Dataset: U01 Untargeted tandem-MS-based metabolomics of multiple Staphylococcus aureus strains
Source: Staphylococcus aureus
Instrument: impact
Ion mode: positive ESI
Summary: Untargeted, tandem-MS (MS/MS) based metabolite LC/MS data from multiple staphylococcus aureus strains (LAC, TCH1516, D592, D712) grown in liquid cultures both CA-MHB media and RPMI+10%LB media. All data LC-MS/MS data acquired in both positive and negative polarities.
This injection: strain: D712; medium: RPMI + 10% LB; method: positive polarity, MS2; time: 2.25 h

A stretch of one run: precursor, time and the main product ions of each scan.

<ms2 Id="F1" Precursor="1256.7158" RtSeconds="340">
<mz>148.064 209.099 226.097 245.118 246.116 342.182 356.164 373.186 453.253 455.230 455.286 486.260 522.275 540.273 554.357 583.331 584.332 585.333 635.368 636.353 636.384 638.350 653.338 653.375 654.373 682.401 827.337 827.451 828.453 829.461 926.516 961.598 1032.559 1032.631 1033.580 1033.658</mz>
<intensity>8 6 11 49 10 7 7 8 18 8 6 6 7 6 6 43 22 8 18 7 9 9 21 25 8 8 14 100 44 12 14 6 12 9 7 9</intensity>
</ms2>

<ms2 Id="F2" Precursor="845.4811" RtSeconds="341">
<mz>86.097 173.124 199.148 226.135 227.102 245.114 246.109 314.193 340.138 341.169 342.183 344.171 359.247 425.202 425.258 427.284 453.257 455.286 537.311 537.345 545.805 583.305 584.341 620.358 638.342 639.357 653.361 654.347 754.910 820.512 827.413 827.457 828.410 843.289 843.438 843.504</mz>
<intensity>11 8 15 10 11 100 21 11 29 9 10 11 8 9 10 10 14 11 9 12 12 26 10 8 11 10 31 14 8 8 14 9 9 9 34 12</intensity>
</ms2>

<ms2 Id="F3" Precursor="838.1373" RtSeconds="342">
<mz>120.083 201.122 226.112 245.112 246.123 296.214 298.182 340.131 340.169 342.176 343.193 357.188 427.277 453.259 454.232 455.258 472.285 523.278 537.286 540.268 583.321 584.326 585.322 610.359 620.334 620.398 635.357 638.351 653.358 654.373 760.426 821.404 821.436 827.435 828.428 829.418</mz>
<intensity>5 5 7 100 9 5 6 5 13 16 5 5 6 14 5 13 5 5 7 5 31 10 8 5 7 6 8 10 15 9 5 10 9 15 5 6</intensity>
</ms2>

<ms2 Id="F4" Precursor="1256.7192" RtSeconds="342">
<mz>245.114 246.119 314.186 340.160 344.189 355.155 356.164 373.169 374.172 425.216 453.238 454.261 455.264 540.273 555.313 555.352 583.323 584.330 635.359 636.335 638.336 640.375 653.384 654.326 654.376 827.437 828.440 829.436 834.487 926.486 926.527 927.502 961.590 1032.613 1033.634 1221.705</mz>
<intensity>59 17 6 12 6 16 6 8 6 6 13 6 10 5 6 6 49 24 15 15 7 6 44 5 23 100 38 10 6 8 7 10 6 12 8 7</intensity>
</ms2>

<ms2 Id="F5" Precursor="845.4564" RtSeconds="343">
<mz>148.059 155.068 171.140 226.118 227.124 229.152 245.110 246.100 269.193 276.151 280.178 308.176 340.165 342.190 426.287 453.232 455.255 486.273 523.285 556.282 583.211 583.294 583.325 602.007 620.364 621.313 638.378 653.350 655.369 727.337 740.931 827.393 827.433 828.429 843.352 843.407</mz>
<intensity>9 8 8 10 11 9 100 15 7 7 8 8 15 11 8 18 18 8 7 8 7 11 12 8 8 7 7 14 8 8 7 8 10 8 24 25</intensity>
</ms2>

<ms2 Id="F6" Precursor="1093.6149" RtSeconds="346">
<mz>199.108 227.067 227.105 228.105 229.125 247.120 314.184 342.197 344.178 345.189 409.251 454.234 455.261 472.239 555.322 583.320 583.395 584.328 636.369 638.356 682.389 865.505 909.462 926.489 926.628 927.339 927.466 927.511 927.679 928.522 933.544 934.557 1025.605 1026.569 1032.615 1033.618</mz>
<intensity>7 5 23 5 6 5 4 4 100 19 9 12 12 8 4 25 5 15 7 11 5 7 5 35 12 5 24 25 6 6 5 5 7 4 12 8</intensity>
</ms2>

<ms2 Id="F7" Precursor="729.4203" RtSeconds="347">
<mz>98.058 120.084 155.117 169.128 183.114 195.111 197.132 199.108 200.139 211.134 227.105 228.109 228.138 229.114 245.126 247.127 314.165 342.184 344.127 344.180 391.230 426.272 427.269 455.271 456.260 472.293 486.284 555.316 555.360 583.315 584.288 584.332 585.328 638.338 638.402 682.403</mz>
<intensity>19 10 19 11 18 15 12 36 100 13 37 11 24 17 26 12 10 24 12 61 18 14 26 28 11 15 14 11 14 64 11 20 14 22 13 15</intensity>
</ms2>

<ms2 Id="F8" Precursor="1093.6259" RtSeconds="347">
<mz>183.117 199.110 227.105 245.129 247.141 308.212 325.186 326.164 342.194 344.188 345.126 345.192 409.245 454.194 454.244 455.243 455.284 472.246 472.287 583.345 584.334 638.376 764.443 809.457 865.454 865.521 926.533 927.400 927.517 928.531 933.585 1025.507 1025.576 1032.637 1033.590 1033.637</mz>
<intensity>5 15 31 5 6 6 5 7 6 100 7 21 5 7 10 7 11 16 11 26 13 12 5 5 7 5 47 8 31 10 6 5 6 8 5 5</intensity>
</ms2>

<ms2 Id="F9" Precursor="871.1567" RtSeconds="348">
<mz>197.130 198.129 199.111 226.123 227.099 229.116 245.138 247.131 296.203 340.168 342.188 344.178 345.184 391.243 409.249 427.267 453.241 454.235 455.265 456.261 472.251 472.283 537.313 540.307 545.808 555.348 583.338 584.323 635.327 635.370 636.350 638.350 653.350 654.362 682.355 760.430</mz>
<intensity>7 10 22 14 31 14 8 9 9 27 14 100 16 7 7 7 21 9 25 7 8 11 13 7 7 8 46 19 9 11 9 16 29 12 7 7</intensity>
</ms2>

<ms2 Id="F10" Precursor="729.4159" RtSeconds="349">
<mz>126.057 141.103 169.138 183.119 195.109 197.123 199.113 200.144 201.133 217.138 227.094 228.133 229.117 229.134 242.147 245.136 296.199 308.180 308.212 342.176 342.206 344.181 345.183 391.240 409.248 427.269 455.254 455.286 456.264 472.299 486.266 583.327 584.326 620.355 638.342 639.352</mz>
<intensity>29 21 16 29 29 18 44 87 30 21 66 39 25 27 15 25 29 16 15 27 22 100 25 18 22 28 44 27 19 18 22 87 45 28 48 18</intensity>
</ms2>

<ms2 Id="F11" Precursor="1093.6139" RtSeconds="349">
<mz>126.055 199.109 227.102 229.117 245.115 247.131 308.198 342.174 344.180 345.182 346.191 391.232 409.243 454.231 455.216 455.266 456.273 472.236 555.333 583.325 584.333 585.318 638.359 764.415 865.492 866.470 909.443 926.492 927.498 928.498 933.546 1025.539 1026.592 1032.620 1033.564 1033.644</mz>
<intensity>3 8 21 8 3 5 4 4 100 16 3 3 6 5 4 6 4 6 4 30 14 7 6 4 7 3 3 47 26 10 6 4 4 10 4 4</intensity>
</ms2>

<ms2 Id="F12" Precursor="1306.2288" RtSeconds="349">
<mz>199.107 227.103 228.109 229.122 247.133 340.171 341.173 344.186 345.178 345.195 453.223 454.218 454.249 455.254 472.256 473.255 555.350 583.334 584.272 584.337 635.359 636.293 636.363 653.361 654.363 750.436 926.508 927.516 928.514 928.552 960.613 1025.570 1026.587 1032.549 1032.655 1033.629</mz>
<intensity>6 19 5 6 6 4 4 100 10 11 7 7 5 7 11 4 4 21 4 10 8 4 4 24 12 4 71 32 7 7 5 5 6 4 6 9</intensity>
</ms2>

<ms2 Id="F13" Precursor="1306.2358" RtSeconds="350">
<mz>169.131 227.102 229.112 245.114 340.160 342.178 344.182 345.181 358.194 453.246 454.232 455.265 456.275 472.248 486.256 583.324 584.335 585.309 635.357 636.358 638.367 653.365 654.370 655.365 682.393 926.507 927.515 928.526 928.584 929.506 933.542 1025.568 1026.632 1032.615 1033.630 1189.715</mz>
<intensity>5 22 7 5 5 6 92 14 6 18 13 13 8 13 5 38 11 7 13 10 6 46 19 5 7 100 49 13 5 9 5 10 8 12 5 5</intensity>
</ms2>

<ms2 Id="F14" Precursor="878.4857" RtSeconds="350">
<mz>169.134 173.124 197.131 199.108 200.118 226.120 227.100 228.124 229.113 245.139 296.198 297.205 308.190 331.149 340.113 340.163 342.181 344.185 345.176 425.258 426.248 427.273 453.247 454.256 455.263 522.270 583.311 584.337 585.325 625.374 635.328 635.379 638.340 639.354 653.361 654.358</mz>
<intensity>19 18 17 13 8 30 32 9 11 9 13 13 9 9 10 20 16 100 24 11 9 12 27 14 28 9 34 11 13 9 10 10 16 10 28 11</intensity>
</ms2>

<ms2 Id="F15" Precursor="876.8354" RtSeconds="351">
<mz>169.124 197.128 199.106 213.115 226.122 227.097 228.109 229.114 245.118 296.195 308.204 340.131 340.166 342.163 342.192 344.179 345.174 425.241 453.253 455.260 473.278 522.256 537.322 555.358 583.317 584.302 584.356 620.355 635.366 635.388 636.366 638.353 653.338 654.335 654.370 672.350</mz>
<intensity>10 14 15 10 23 30 13 20 18 14 12 12 22 13 18 100 19 22 28 25 11 12 21 13 48 23 17 10 11 14 15 19 44 12 17 11</intensity>
</ms2>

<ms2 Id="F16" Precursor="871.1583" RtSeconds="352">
<mz>120.080 173.121 197.128 199.107 226.121 227.101 229.116 242.143 245.121 247.126 296.197 340.162 342.177 344.179 345.181 357.188 425.250 426.248 427.259 453.240 454.234 455.256 457.267 472.296 522.278 537.298 540.268 545.783 555.310 583.323 584.337 620.331 635.350 638.350 653.361 654.365</mz>
<intensity>10 9 19 30 19 49 14 7 11 11 11 24 17 100 14 8 10 11 12 21 10 23 7 11 7 9 8 8 9 46 19 7 9 19 33 16</intensity>
</ms2>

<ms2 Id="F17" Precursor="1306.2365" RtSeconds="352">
<mz>199.119 227.102 245.142 247.090 340.168 342.186 344.181 345.188 453.246 454.213 455.210 455.234 455.278 472.256 537.322 540.285 583.322 584.321 635.355 635.391 636.356 638.346 653.376 653.452 654.362 654.402 655.354 926.505 927.467 927.518 928.492 933.554 1025.599 1026.572 1032.596 1033.575</mz>
<intensity>6 22 6 11 9 8 100 22 13 9 7 8 8 14 7 9 34 15 9 8 10 9 37 7 8 8 7 66 27 35 9 9 11 6 21 7</intensity>
</ms2>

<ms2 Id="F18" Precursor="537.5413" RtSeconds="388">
<mz>177.162 240.085 249.104 280.751 281.291 282.277 283.287 284.296 299.303 300.315 326.943 327.336 416.041 426.077 475.252 520.534 537.543</mz>
<intensity>3 3 3 3 17 100 34 3 15 4 4 2 3 2 3 3 6</intensity>
</ms2>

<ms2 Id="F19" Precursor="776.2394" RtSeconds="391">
<mz>149.039 167.058 194.997 223.057 225.040 226.049 266.994 268.000 281.054 282.049 285.009 286.009 297.080 299.058 300.061 301.054 303.007 341.011 342.025 355.065 356.065 357.061 358.063 359.025 360.015 361.011 371.098 372.098 373.085 415.037 429.082 430.077 431.067 445.126 446.123 503.128</mz>
<intensity>8 15 4 41 23 5 10 4 18 8 21 7 12 49 18 11 7 21 6 100 38 15 5 45 11 7 43 11 13 6 31 14 5 10 6 5</intensity>
</ms2>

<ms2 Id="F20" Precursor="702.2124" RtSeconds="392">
<mz>147.070 149.044 167.055 207.025 223.062 224.063 225.044 226.043 227.028 267.000 281.047 282.054 285.009 286.012 297.080 299.063 300.061 301.056 341.018 342.021 343.009 355.067 356.072 357.068 359.028 360.027 361.029 371.097 372.100 373.092 374.093 429.084 430.090 431.083 445.109 447.111</mz>
<intensity>4 6 13 6 45 12 25 4 5 16 26 6 31 10 7 39 10 10 25 7 5 100 32 17 32 10 6 24 10 11 4 22 10 6 6 5</intensity>
</ms2>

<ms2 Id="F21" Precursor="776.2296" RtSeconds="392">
<mz>147.063 149.042 167.056 223.061 224.064 225.044 226.046 239.099 266.998 281.052 282.047 283.059 285.008 286.009 297.080 299.059 300.067 301.053 341.017 342.023 343.009 355.065 356.074 357.058 359.021 360.016 361.014 371.096 372.098 373.073 415.036 429.088 430.080 431.097 445.120 503.093</mz>
<intensity>4 6 9 29 5 14 5 4 12 16 7 4 22 5 11 39 13 4 15 4 5 100 35 15 29 11 8 29 8 5 6 20 8 10 8 4</intensity>
</ms2>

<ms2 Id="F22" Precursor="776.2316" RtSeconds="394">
<mz>147.063 149.046 167.055 221.086 223.061 224.059 225.042 239.085 267.000 268.985 281.050 282.057 285.004 286.011 297.076 298.087 299.061 300.063 301.053 341.018 342.016 355.071 356.074 357.065 359.030 360.027 361.031 371.099 372.097 373.086 415.036 416.008 429.087 430.089 431.093 445.118</mz>
<intensity>3 4 6 3 29 8 10 4 8 3 18 4 16 7 7 4 38 11 5 12 5 100 25 18 30 8 4 37 11 11 5 3 19 8 5 5</intensity>
</ms2>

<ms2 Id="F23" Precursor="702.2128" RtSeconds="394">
<mz>149.051 167.057 207.037 221.090 223.066 224.069 225.045 227.032 266.998 281.049 283.032 285.014 286.012 287.000 297.089 299.020 299.067 300.068 301.080 341.008 342.014 343.016 344.031 355.074 356.073 357.058 359.029 360.019 361.008 371.082 372.113 373.112 374.077 429.103 430.095 445.130</mz>
<intensity>14 6 7 7 43 11 35 9 14 18 6 24 12 6 12 12 46 14 6 15 7 11 7 100 44 22 52 15 14 17 8 8 6 20 10 11</intensity>
</ms2>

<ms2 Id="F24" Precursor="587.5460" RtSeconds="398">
<mz>90.062 185.082 197.114 227.123 229.154 245.110 283.127 314.026 529.174 585.030 585.500</mz>
<intensity>73 69 67 69 100 66 62 68 63 68 69</intensity>
</ms2>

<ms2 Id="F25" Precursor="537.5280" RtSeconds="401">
<mz>149.068 153.061 155.073 185.127 195.792 226.021 267.019 281.234 281.290 282.122 282.280 283.290 284.298 285.006 299.072 299.101 299.304 300.070 300.255 300.307 301.351 310.362 317.246 355.060 357.068 437.323 497.320</mz>
<intensity>4 3 3 4 3 3 3 5 18 3 100 23 6 4 4 5 18 3 5 3 3 3 5 7 3 3 4</intensity>
</ms2>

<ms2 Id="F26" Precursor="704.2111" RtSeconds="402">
<mz>131.037 147.072 149.051 167.063 168.058 223.066 223.117 225.039 225.072 267.004 281.044 285.013 286.007 297.079 299.067 300.035 300.067 300.094 301.054 341.002 341.040 342.015 355.012 355.073 356.077 357.062 359.036 360.037 371.110 372.114 374.144 429.048 429.086 430.094 433.084 445.149</mz>
<intensity>6 8 13 12 7 41 6 21 15 13 12 32 12 7 35 6 6 7 12 12 13 15 8 100 42 24 35 13 27 14 7 6 14 9 7 7</intensity>
</ms2>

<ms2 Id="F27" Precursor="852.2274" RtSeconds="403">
<mz>147.059 149.045 195.114 223.066 224.065 225.039 227.013 227.056 267.001 281.022 281.057 285.009 286.017 297.102 299.056 299.081 300.057 301.060 341.023 355.066 356.070 357.072 359.040 371.107 372.099 373.039 373.089 373.125 429.048 429.074 429.108 430.118 431.116 432.103 446.140 503.127</mz>
<intensity>11 12 9 18 11 19 11 8 10 14 16 22 11 9 15 13 9 14 17 100 53 19 23 32 16 9 15 9 10 10 13 17 12 9 10 9</intensity>
</ms2>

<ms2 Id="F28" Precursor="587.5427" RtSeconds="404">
<mz>101.058 126.055 132.091 161.033 366.090 384.171 499.336 505.411 527.453 555.464 558.023 587.537</mz>
<intensity>6 5 4 4 5 4 4 4 4 4 6 100</intensity>
</ms2>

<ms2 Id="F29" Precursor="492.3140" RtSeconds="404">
<mz>129.079 162.042 165.055 176.038 179.878 189.120 245.202 250.991 251.044 307.057 307.112 308.103 363.170 364.169 364.232 382.177 419.229 419.306 420.242 475.302 476.289</mz>
<intensity>3 2 3 4 3 3 3 7 31 6 48 9 100 20 3 6 24 4 4 6 4</intensity>
</ms2>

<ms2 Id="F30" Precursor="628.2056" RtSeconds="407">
<mz>94.067 149.049 150.054 207.030 223.063 224.064 225.032 225.052 265.201 266.999 268.008 268.975 281.050 282.046 285.011 298.090 299.059 299.308 300.050 340.995 341.033 342.013 355.071 356.072 357.031 357.071 359.041 360.039 371.105 372.086 372.111 373.075 429.101 430.065 430.114 431.104</mz>
<intensity>4 5 4 7 54 14 17 27 4 17 5 6 13 4 18 5 27 5 9 4 6 4 100 22 9 16 16 4 30 7 9 12 8 5 5 5</intensity>
</ms2>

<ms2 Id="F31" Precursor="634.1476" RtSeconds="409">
<mz>223.054 224.066 225.046 226.050 227.045 228.018 268.002 270.973 283.043 284.031 285.004 285.030 286.014 286.992 287.028 299.046 299.074 300.073 301.049 301.074 302.063 305.018 342.998 344.017 355.055 355.088 356.039 356.068 357.019 357.067 358.058 359.014 359.048 361.033 372.087 634.151</mz>
<intensity>60 39 26 29 36 12 17 13 23 13 21 20 20 38 15 18 17 30 22 28 12 12 18 21 32 18 16 18 11 70 51 12 21 19 13 100</intensity>
</ms2>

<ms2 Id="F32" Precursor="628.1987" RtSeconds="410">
<mz>147.066 149.044 167.053 207.035 223.065 224.067 225.043 226.042 227.022 266.999 267.993 268.997 281.052 282.047 285.007 286.010 287.014 297.077 299.061 300.064 301.039 301.065 303.021 341.015 342.017 355.070 356.071 357.066 358.064 359.028 360.034 371.097 372.089 373.078 429.084 430.074</mz>
<intensity>3 9 6 4 62 7 27 8 7 20 4 4 20 7 40 11 4 6 56 14 4 4 6 13 5 100 22 14 4 20 11 14 8 8 7 4</intensity>
</ms2>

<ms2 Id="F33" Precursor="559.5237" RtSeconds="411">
<mz>164.917 178.074 207.967 225.031 227.034 286.015 356.062 485.707 519.296 559.518</mz>
<intensity>4 3 3 3 3 3 4 4 3 100</intensity>
</ms2>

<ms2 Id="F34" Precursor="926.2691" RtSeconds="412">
<mz>149.040 167.066 221.091 223.069 225.055 281.049 282.055 285.018 286.029 297.082 299.073 300.052 341.028 343.004 355.072 356.071 357.053 357.082 358.079 358.975 359.035 360.026 361.030 371.099 372.122 373.102 415.026 417.019 429.094 430.101 431.090 432.113 445.131 446.130 447.109 504.138</mz>
<intensity>8 8 6 13 9 13 6 17 5 10 41 8 21 6 100 50 9 10 12 7 37 12 11 28 12 12 6 5 28 19 12 6 15 12 9 5</intensity>
</ms2>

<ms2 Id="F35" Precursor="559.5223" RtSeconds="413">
<mz>124.036 179.108 204.079 225.043 299.151 346.876 357.145 358.106 462.110 555.392 559.525</mz>
<intensity>2 2 2 2 2 2 2 2 2 2 100</intensity>
</ms2>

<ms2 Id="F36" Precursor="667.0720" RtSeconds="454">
<mz>246.009 346.869 348.939 539.985 540.015 622.028 623.006 623.039 624.042 663.620</mz>
<intensity>2 2 2 3 4 100 10 11 2 2</intensity>
</ms2>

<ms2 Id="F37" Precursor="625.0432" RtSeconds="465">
<mz>393.980 413.976 415.972 455.999 476.001 477.993 540.004 541.020 558.016 622.023 623.028</mz>
<intensity>3 2 2 3 3 6 15 3 4 100 33</intensity>
</ms2>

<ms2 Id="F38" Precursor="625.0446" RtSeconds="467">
<mz>331.956 351.963 393.971 413.969 415.980 455.980 456.006 476.007 477.999 540.018 541.015 558.032 622.037 623.037</mz>
<intensity>2 2 4 2 2 3 3 4 5 12 4 5 100 31</intensity>
</ms2>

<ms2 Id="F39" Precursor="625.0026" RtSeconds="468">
<mz>393.969 413.979 415.977 455.995 475.993 477.994 540.011 541.013 558.018 622.031 623.034</mz>
<intensity>4 2 3 3 3 6 13 3 5 100 32</intensity>
</ms2>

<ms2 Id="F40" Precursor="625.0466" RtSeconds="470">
<mz>393.972 413.971 415.974 455.985 475.989 477.985 540.002 541.006 558.012 622.026 623.028</mz>
<intensity>2 2 2 2 3 5 11 3 4 100 31</intensity>
</ms2>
